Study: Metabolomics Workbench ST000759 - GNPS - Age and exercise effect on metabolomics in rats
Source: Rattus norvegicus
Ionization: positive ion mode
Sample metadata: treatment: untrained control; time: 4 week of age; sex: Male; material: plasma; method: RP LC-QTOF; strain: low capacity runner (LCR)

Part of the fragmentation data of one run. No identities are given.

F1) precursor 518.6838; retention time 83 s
| mass/charge | Rel. Int. |
| ----- | ----- |
| 86.098 | 2 |
| 104.108 | 2 |
| 146.981 | 22 |
| 313.273 | 37 |
| 459.247 | 100 |

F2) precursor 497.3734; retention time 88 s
| mass/charge | Rel. Int. |
| ----- | ----- |
| 86.098 | 5 |
| 104.108 | 18 |
| 105.111 | 6 |
| 125.000 | 8 |
| 166.063 | 2 |
| 184.073 | 100 |
| 185.076 | 43 |
| 314.278 | 6 |
| 420.259 | 3 |
| 479.333 | 51 |
| 495.763 | 3 |

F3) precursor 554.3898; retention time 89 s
| mass/charge | Rel. Int. |
| ----- | ----- |
| 104.108 | 2 |
| 184.073 | 18 |
| 478.329 | 7 |
| 496.340 | 100 |
| 554.394 | 13 |

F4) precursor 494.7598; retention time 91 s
| mass/charge | Rel. Int. |
| ----- | ----- |
| 88.113 | 24 |
| 184.075 | 100 |
| 435.185 | 46 |
| 476.307 | 16 |

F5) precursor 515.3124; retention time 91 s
| mass/charge | Rel. Int. |
| ----- | ----- |
| 104.107 | 7 |
| 162.946 | 2 |
| 184.073 | 1 |
| 240.098 | 2 |
| 295.191 | 1 |
| 313.275 | 4 |
| 316.950 | 2 |
| 419.185 | 2 |
| 431.188 | 5 |
| 475.217 | 2 |
| 478.254 | 2 |
| 478.329 | 11 |
| 485.775 | 5 |
| 515.313 | 100 |

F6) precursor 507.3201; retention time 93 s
| mass/charge | Rel. Int. |
| ----- | ----- |
| 86.098 | 2 |
| 104.108 | 14 |
| 184.072 | 19 |
| 313.276 | 4 |
| 459.247 | 38 |
| 462.277 | 7 |
| 468.789 | 3 |
| 478.334 | 20 |
| 490.245 | 3 |
| 496.340 | 100 |
| 498.311 | 4 |
| 498.328 | 2 |
| 507.324 | 98 |

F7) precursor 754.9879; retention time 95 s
| mass/charge | Rel. Int. |
| ----- | ----- |
| 104.107 | 5 |
| 184.073 | 7 |
| 459.247 | 19 |
| 478.330 | 7 |
| 496.339 | 73 |
| 518.319 | 100 |
| 754.990 | 54 |

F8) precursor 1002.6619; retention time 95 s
| mass/charge | Rel. Int. |
| ----- | ----- |
| 104.108 | 1 |
| 184.073 | 1 |
| 459.251 | 1 |
| 478.326 | 1 |
| 496.338 | 7 |
| 510.354 | 1 |
| 518.319 | 4 |
| 754.988 | 1 |
| 991.668 | 24 |
| 1002.653 | 100 |

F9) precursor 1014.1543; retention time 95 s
| mass/charge | Rel. Int. |
| ----- | ----- |
| 104.107 | 2 |
| 459.246 | 28 |
| 460.249 | 4 |
| 518.320 | 100 |
| 519.325 | 22 |
| 1014.151 | 93 |

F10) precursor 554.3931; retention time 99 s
| mass/charge | Rel. Int. |
| ----- | ----- |
| 104.107 | 3 |
| 184.073 | 13 |
| 478.327 | 8 |
| 496.339 | 100 |
| 554.393 | 13 |

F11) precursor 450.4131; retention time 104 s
| mass/charge | Rel. Int. |
| ----- | ----- |
| 59.062 | 4 |
| 84.083 | 2 |
| 88.113 | 74 |
| 244.998 | 2 |
| 377.148 | 3 |
| 391.274 | 7 |
| 415.239 | 3 |
| 415.314 | 4 |
| 433.155 | 35 |
| 433.221 | 8 |
| 433.345 | 2 |
| 433.372 | 3 |
| 450.415 | 100 |

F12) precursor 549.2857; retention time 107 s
| mass/charge | Rel. Int. |
| ----- | ----- |
| 59.062 | 6 |
| 104.108 | 1 |
| 162.955 | 1 |
| 184.072 | 11 |
| 185.075 | 2 |
| 336.183 | 1 |
| 437.187 | 3 |
| 489.223 | 1 |
| 490.242 | 6 |
| 504.341 | 1 |
| 531.359 | 4 |
| 532.205 | 1 |
| 532.239 | 1 |
| 549.289 | 100 |

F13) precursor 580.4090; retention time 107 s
| mass/charge | Rel. Int. |
| ----- | ----- |
| 104.108 | 2 |
| 184.073 | 11 |
| 504.344 | 7 |
| 522.354 | 100 |
| 580.407 | 15 |

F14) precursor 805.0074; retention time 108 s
| mass/charge | Rel. Int. |
| ----- | ----- |
| 104.105 | 3 |
| 485.261 | 25 |
| 544.335 | 100 |
| 805.002 | 42 |

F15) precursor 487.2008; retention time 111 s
| mass/charge | Rel. Int. |
| ----- | ----- |
| 88.115 | 1 |
| 219.055 | 10 |
| 353.124 | 9 |
| 353.180 | 1 |
| 487.199 | 100 |

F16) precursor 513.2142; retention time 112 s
| mass/charge | Rel. Int. |
| ----- | ----- |
| 184.072 | 5 |
| 185.074 | 2 |
| 186.079 | 4 |
| 250.984 | 2 |
| 457.150 | 100 |
| 495.358 | 3 |
| 513.214 | 40 |

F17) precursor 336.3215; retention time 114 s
| mass/charge | Rel. Int. |
| ----- | ----- |
| 69.073 | 3 |
| 88.114 | 3 |
| 89.061 | 22 |
| 95.086 | 3 |
| 121.103 | 3 |
| 133.086 | 10 |
| 135.112 | 3 |
| 151.097 | 100 |
| 163.144 | 3 |
| 169.157 | 4 |
| 301.166 | 3 |
| 301.291 | 11 |
| 319.289 | 81 |
| 336.324 | 92 |

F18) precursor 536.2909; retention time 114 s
| mass/charge | Rel. Int. |
| ----- | ----- |
| 117.010 | 3 |
| 147.022 | 3 |
| 165.028 | 4 |
| 183.040 | 12 |
| 184.073 | 12 |
| 210.999 | 2 |
| 229.002 | 30 |
| 379.114 | 8 |
| 435.168 | 100 |
| 491.234 | 30 |
| 536.288 | 25 |

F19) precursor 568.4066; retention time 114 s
| mass/charge | Rel. Int. |
| ----- | ----- |
| 104.108 | 2 |
| 184.073 | 13 |
| 492.345 | 8 |
| 510.355 | 100 |
| 568.408 | 14 |

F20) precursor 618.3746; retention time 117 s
| mass/charge | Rel. Int. |
| ----- | ----- |
| 88.113 | 19 |
| 102.128 | 1 |
| 119.085 | 1 |
| 474.267 | 1 |
| 531.270 | 2 |
| 533.344 | 4 |
| 558.289 | 1 |
| 559.169 | 1 |
| 616.383 | 1 |
| 618.376 | 100 |

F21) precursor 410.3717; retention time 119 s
| mass/charge | Rel. Int. |
| ----- | ----- |
| 59.063 | 30 |
| 85.105 | 5 |
| 151.075 | 6 |
| 178.091 | 4 |
| 179.107 | 5 |
| 191.107 | 4 |
| 262.970 | 4 |
| 280.194 | 4 |
| 321.241 | 4 |
| 375.255 | 13 |
| 392.324 | 4 |
| 393.282 | 4 |
| 393.320 | 4 |
| 410.372 | 100 |

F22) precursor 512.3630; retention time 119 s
| mass/charge | Rel. Int. |
| ----- | ----- |
| 86.097 | 1 |
| 104.108 | 4 |
| 105.111 | 1 |
| 125.001 | 1 |
| 184.073 | 13 |
| 185.076 | 6 |
| 186.078 | 4 |
| 327.202 | 2 |
| 329.299 | 1 |
| 456.134 | 1 |
| 494.349 | 11 |
| 495.386 | 1 |
| 510.737 | 1 |
| 512.361 | 100 |

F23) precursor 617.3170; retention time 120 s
| mass/charge | Rel. Int. |
| ----- | ----- |
| 104.107 | 4 |
| 473.267 | 37 |
| 532.336 | 100 |
| 535.356 | 2 |
| 544.158 | 3 |
| 557.163 | 3 |
| 558.163 | 21 |
| 599.477 | 3 |
| 617.314 | 79 |

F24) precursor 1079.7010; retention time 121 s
| mass/charge | Rel. Int. |
| ----- | ----- |
| 119.086 | 5 |
| 397.201 | 8 |
| 398.206 | 5 |
| 531.273 | 96 |
| 532.276 | 100 |
| 532.335 | 6 |
| 548.302 | 54 |
| 548.370 | 10 |
| 549.303 | 51 |
| 549.371 | 7 |
| 589.323 | 11 |
| 590.331 | 24 |
| 591.335 | 29 |
| 1079.698 | 83 |

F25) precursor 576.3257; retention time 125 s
| mass/charge | Rel. Int. |
| ----- | ----- |
| 88.113 | 31 |
| 119.086 | 28 |
| 133.065 | 6 |
| 235.148 | 2 |
| 243.101 | 1 |
| 263.128 | 11 |
| 307.116 | 4 |
| 397.200 | 12 |
| 411.178 | 6 |
| 531.274 | 66 |
| 576.325 | 100 |

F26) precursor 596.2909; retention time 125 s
| mass/charge | Rel. Int. |
| ----- | ----- |
| 88.113 | 29 |
| 388.258 | 1 |
| 497.281 | 5 |
| 509.377 | 3 |
| 535.183 | 2 |
| 536.174 | 2 |
| 536.198 | 4 |
| 536.276 | 3 |
| 537.287 | 4 |
| 552.159 | 1 |
| 561.485 | 1 |
| 579.148 | 1 |
| 579.262 | 1 |
| 596.287 | 100 |

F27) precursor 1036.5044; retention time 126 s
| mass/charge | Rel. Int. |
| ----- | ----- |
| 119.085 | 4 |
| 307.118 | 2 |
| 397.201 | 7 |
| 411.180 | 3 |
| 531.274 | 100 |
| 548.300 | 44 |
| 1036.511 | 34 |

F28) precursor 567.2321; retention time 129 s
| mass/charge | Rel. Int. |
| ----- | ----- |
| 59.063 | 10 |
| 59.071 | 1 |
| 184.077 | 4 |
| 379.213 | 3 |
| 429.325 | 5 |
| 507.207 | 7 |
| 507.234 | 7 |
| 507.340 | 9 |
| 508.250 | 17 |
| 567.238 | 100 |

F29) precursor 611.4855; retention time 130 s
| mass/charge | Rel. Int. |
| ----- | ----- |
| 184.073 | 10 |
| 295.194 | 85 |
| 313.208 | 2 |
| 355.216 | 4 |
| 524.371 | 36 |
| 551.433 | 100 |
| 553.256 | 3 |

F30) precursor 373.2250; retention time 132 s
| mass/charge | Rel. Int. |
| ----- | ----- |
| 246.233 | 12 |
| 263.230 | 14 |
| 264.241 | 15 |
| 283.254 | 12 |
| 284.260 | 12 |
| 295.197 | 100 |
| 320.303 | 14 |
| 338.269 | 22 |
| 338.312 | 11 |
| 355.209 | 11 |
| 355.247 | 17 |
| 356.108 | 13 |
| 356.281 | 12 |
| 356.326 | 9 |

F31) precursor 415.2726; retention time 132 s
| mass/charge | Rel. Int. |
| ----- | ----- |
| 295.195 | 100 |
| 313.204 | 2 |
| 355.214 | 16 |
| 355.247 | 6 |

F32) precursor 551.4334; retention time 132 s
| mass/charge | Rel. Int. |
| ----- | ----- |
| 119.086 | 11 |
| 120.089 | 6 |
| 133.064 | 2 |
| 184.074 | 6 |
| 238.166 | 2 |
| 295.195 | 94 |
| 313.208 | 3 |
| 398.203 | 2 |
| 399.212 | 2 |
| 400.213 | 3 |
| 413.191 | 2 |
| 533.279 | 2 |
| 534.285 | 60 |
| 551.434 | 100 |

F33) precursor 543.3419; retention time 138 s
| mass/charge | Rel. Int. |
| ----- | ----- |
| 104.108 | 7 |
| 162.946 | 2 |
| 240.099 | 1 |
| 341.305 | 3 |
| 447.220 | 1 |
| 447.288 | 1 |
| 459.219 | 3 |
| 503.247 | 1 |
| 504.799 | 1 |
| 506.293 | 2 |
| 506.360 | 11 |
| 513.807 | 5 |
| 541.615 | 1 |
| 543.343 | 100 |

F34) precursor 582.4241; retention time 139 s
| mass/charge | Rel. Int. |
| ----- | ----- |
| 104.107 | 3 |
| 184.073 | 11 |
| 506.360 | 8 |
| 524.370 | 100 |
| 582.424 | 13 |

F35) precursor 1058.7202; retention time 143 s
| mass/charge | Rel. Int. |
| ----- | ----- |
| 524.368 | 10 |
| 546.352 | 5 |
| 1047.732 | 40 |
| 1058.717 | 100 |

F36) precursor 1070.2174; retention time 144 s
| mass/charge | Rel. Int. |
| ----- | ----- |
| 487.278 | 24 |
| 488.285 | 3 |
| 546.352 | 91 |
| 547.353 | 24 |
| 805.024 | 4 |
| 1070.215 | 100 |

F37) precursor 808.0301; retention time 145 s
| mass/charge | Rel. Int. |
| ----- | ----- |
| 487.279 | 20 |
| 546.352 | 100 |
| 808.030 | 28 |

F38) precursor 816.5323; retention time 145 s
| mass/charge | Rel. Int. |
| ----- | ----- |
| 104.108 | 8 |
| 487.284 | 20 |
| 488.286 | 8 |
| 503.252 | 17 |
| 504.247 | 12 |
| 506.358 | 8 |
| 546.348 | 100 |
| 547.357 | 16 |
| 562.325 | 88 |
| 563.336 | 45 |
| 756.411 | 7 |
| 780.480 | 6 |
| 799.021 | 5 |
| 816.527 | 76 |

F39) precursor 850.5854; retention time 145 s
| mass/charge | Rel. Int. |
| ----- | ----- |
| 465.234 | 15 |
| 487.280 | 11 |
| 524.371 | 1 |
| 546.353 | 55 |
| 568.335 | 6 |
| 850.586 | 100 |

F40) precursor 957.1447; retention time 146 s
| mass/charge | Rel. Int. |
| ----- | ----- |
| 104.109 | 5 |
| 487.281 | 7 |
| 524.373 | 1 |
| 546.350 | 40 |
| 547.349 | 2 |
| 562.324 | 2 |
| 616.169 | 1 |
| 786.472 | 3 |
| 816.015 | 20 |
| 901.455 | 2 |
| 901.474 | 1 |
| 945.483 | 1 |
| 957.140 | 100 |

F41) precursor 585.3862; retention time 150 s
| mass/charge | Rel. Int. |
| ----- | ----- |
| 163.111 | 2 |
| 203.144 | 1 |
| 204.146 | 4 |
| 219.174 | 31 |
| 220.177 | 64 |
| 221.180 | 26 |
| 512.310 | 3 |
| 525.213 | 4 |
| 568.376 | 2 |
| 585.390 | 100 |

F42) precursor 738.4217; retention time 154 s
| mass/charge | Rel. Int. |
| ----- | ----- |
| 100.113 | 2 |
| 101.113 | 1 |
| 102.092 | 1 |
| 102.129 | 27 |
| 525.181 | 1 |
| 581.242 | 3 |
| 637.305 | 11 |
| 659.286 | 1 |
| 738.421 | 100 |

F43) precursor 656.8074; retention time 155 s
| mass/charge | Rel. Int. |
| ----- | ----- |
| 337.021 | 3 |
| 525.182 | 8 |
| 526.183 | 3 |
| 527.187 | 8 |
| 581.240 | 35 |
| 582.246 | 9 |
| 583.249 | 38 |
| 637.306 | 94 |
| 638.317 | 3 |
| 639.311 | 100 |
| 640.315 | 4 |
| 648.294 | 4 |
| 654.332 | 15 |
| 656.809 | 26 |

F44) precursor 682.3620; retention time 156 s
| mass/charge | Rel. Int. |
| ----- | ----- |
| 393.086 | 1 |
| 525.181 | 3 |
| 581.241 | 13 |
| 637.304 | 24 |
| 682.362 | 100 |

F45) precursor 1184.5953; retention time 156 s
| mass/charge | Rel. Int. |
| ----- | ----- |
| 119.086 | 3 |
| 397.201 | 5 |
| 411.180 | 3 |
| 531.274 | 100 |
| 548.301 | 13 |
| 637.305 | 6 |
| 1184.598 | 47 |

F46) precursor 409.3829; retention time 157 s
| mass/charge | Rel. Int. |
| ----- | ----- |
| 89.061 | 20 |
| 90.064 | 4 |
| 107.071 | 3 |
| 133.086 | 19 |
| 134.090 | 8 |
| 149.020 | 3 |
| 151.095 | 3 |
| 177.112 | 6 |
| 178.116 | 4 |
| 195.122 | 91 |
| 196.126 | 54 |
| 392.286 | 4 |
| 392.345 | 100 |

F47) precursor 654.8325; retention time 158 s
| mass/charge | Rel. Int. |
| ----- | ----- |
| 337.023 | 5 |
| 393.086 | 5 |
| 469.117 | 3 |
| 525.180 | 15 |
| 526.183 | 3 |
| 581.242 | 54 |
| 582.245 | 35 |
| 637.304 | 100 |
| 638.309 | 40 |
| 654.830 | 3 |

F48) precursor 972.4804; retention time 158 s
| mass/charge | Rel. Int. |
| ----- | ----- |
| 525.178 | 3 |
| 581.241 | 17 |
| 637.303 | 100 |
| 638.306 | 2 |
| 654.330 | 34 |
| 972.479 | 25 |

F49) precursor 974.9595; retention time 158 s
| mass/charge | Rel. Int. |
| ----- | ----- |
| 525.174 | 3 |
| 581.237 | 15 |
| 637.303 | 100 |
| 638.309 | 9 |
| 639.313 | 9 |
| 640.318 | 3 |
| 654.329 | 20 |
| 655.329 | 2 |
| 659.285 | 71 |
| 966.440 | 3 |
| 974.956 | 75 |

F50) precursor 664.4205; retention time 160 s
| mass/charge | Rel. Int. |
| ----- | ----- |
| 87.081 | 1 |
| 88.112 | 1 |
| 132.140 | 1 |
| 133.069 | 1 |
| 134.117 | 1 |
| 184.073 | 24 |
| 393.093 | 2 |
| 469.113 | 3 |
| 525.175 | 6 |
| 581.240 | 17 |
| 604.288 | 2 |
| 637.303 | 30 |
| 654.337 | 6 |
| 664.416 | 100 |

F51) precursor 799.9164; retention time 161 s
| mass/charge | Rel. Int. |
| ----- | ----- |
| 525.179 | 6 |
| 581.227 | 22 |
| 581.249 | 14 |
| 637.309 | 81 |
| 656.271 | 18 |
| 656.304 | 5 |
| 659.289 | 97 |
| 739.318 | 6 |
| 740.215 | 8 |
| 758.264 | 8 |
| 763.367 | 8 |
| 791.358 | 4 |
| 791.419 | 71 |
| 799.925 | 100 |

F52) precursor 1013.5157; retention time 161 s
| mass/charge | Rel. Int. |
| ----- | ----- |
| 376.318 | 40 |
| 377.246 | 3 |
| 377.320 | 37 |
| 581.233 | 12 |
| 637.304 | 100 |
| 638.313 | 4 |
| 654.327 | 30 |
| 659.279 | 43 |
| 660.296 | 4 |
| 735.257 | 3 |
| 736.406 | 92 |
| 893.255 | 21 |
| 974.930 | 37 |
| 1013.514 | 71 |

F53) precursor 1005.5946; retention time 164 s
| mass/charge | Rel. Int. |
| ----- | ----- |
| 369.209 | 3 |
| 369.298 | 100 |
| 659.279 | 3 |
| 675.246 | 7 |
| 724.414 | 15 |
| 735.267 | 6 |
| 945.504 | 20 |
| 945.571 | 9 |
| 963.522 | 2 |
| 1005.595 | 46 |

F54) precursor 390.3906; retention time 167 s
| mass/charge | Rel. Int. |
| ----- | ----- |
| 88.113 | 100 |
| 102.131 | 3 |
| 129.056 | 3 |
| 133.069 | 13 |
| 348.197 | 5 |
| 355.286 | 5 |
| 373.235 | 3 |
| 373.333 | 7 |
| 390.394 | 41 |

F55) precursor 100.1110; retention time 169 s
| mass/charge | Rel. Int. |
| ----- | ----- |
| 53.042 | 3 |
| 55.057 | 100 |
| 58.069 | 4 |
| 83.088 | 92 |
| 100.115 | 96 |

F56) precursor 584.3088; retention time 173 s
| mass/charge | Rel. Int. |
| ----- | ----- |
| 131.085 | 2 |
| 145.063 | 2 |
| 159.080 | 19 |
| 175.014 | 6 |
| 219.176 | 3 |
| 220.175 | 2 |
| 231.082 | 5 |
| 253.124 | 2 |
| 371.222 | 2 |
| 483.195 | 12 |
| 539.257 | 86 |
| 584.310 | 100 |

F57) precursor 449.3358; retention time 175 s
| mass/charge | Rel. Int. |
| ----- | ----- |
| 59.063 | 43 |
| 88.115 | 3 |
| 104.994 | 1 |
| 265.128 | 2 |
| 283.151 | 1 |
| 362.239 | 2 |
| 367.292 | 2 |
| 414.271 | 1 |
| 414.357 | 2 |
| 431.217 | 4 |
| 431.301 | 3 |
| 431.314 | 3 |
| 431.383 | 2 |
| 449.339 | 100 |

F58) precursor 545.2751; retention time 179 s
| mass/charge | Rel. Int. |
| ----- | ----- |
| 165.031 | 3 |
| 183.042 | 13 |
| 229.003 | 33 |
| 379.103 | 8 |
| 435.167 | 100 |
| 545.279 | 43 |

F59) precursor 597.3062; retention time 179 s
| mass/charge | Rel. Int. |
| ----- | ----- |
| 59.063 | 15 |
| 123.042 | 8 |
| 219.174 | 51 |
| 269.136 | 8 |
| 403.208 | 22 |
| 403.359 | 12 |
| 404.357 | 45 |
| 455.129 | 70 |
| 469.364 | 7 |
| 475.177 | 6 |
| 535.151 | 7 |
| 537.175 | 14 |
| 537.281 | 100 |
| 562.496 | 5 |

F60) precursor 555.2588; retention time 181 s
| mass/charge | Rel. Int. |
| ----- | ----- |
| 207.032 | 2 |
| 223.063 | 5 |
| 224.063 | 3 |
| 267.001 | 4 |
| 267.997 | 4 |
| 281.048 | 3 |
| 282.049 | 3 |
| 355.071 | 6 |
| 356.070 | 16 |
| 371.100 | 10 |
| 372.104 | 21 |
| 538.159 | 2 |
| 553.493 | 3 |
| 555.262 | 100 |
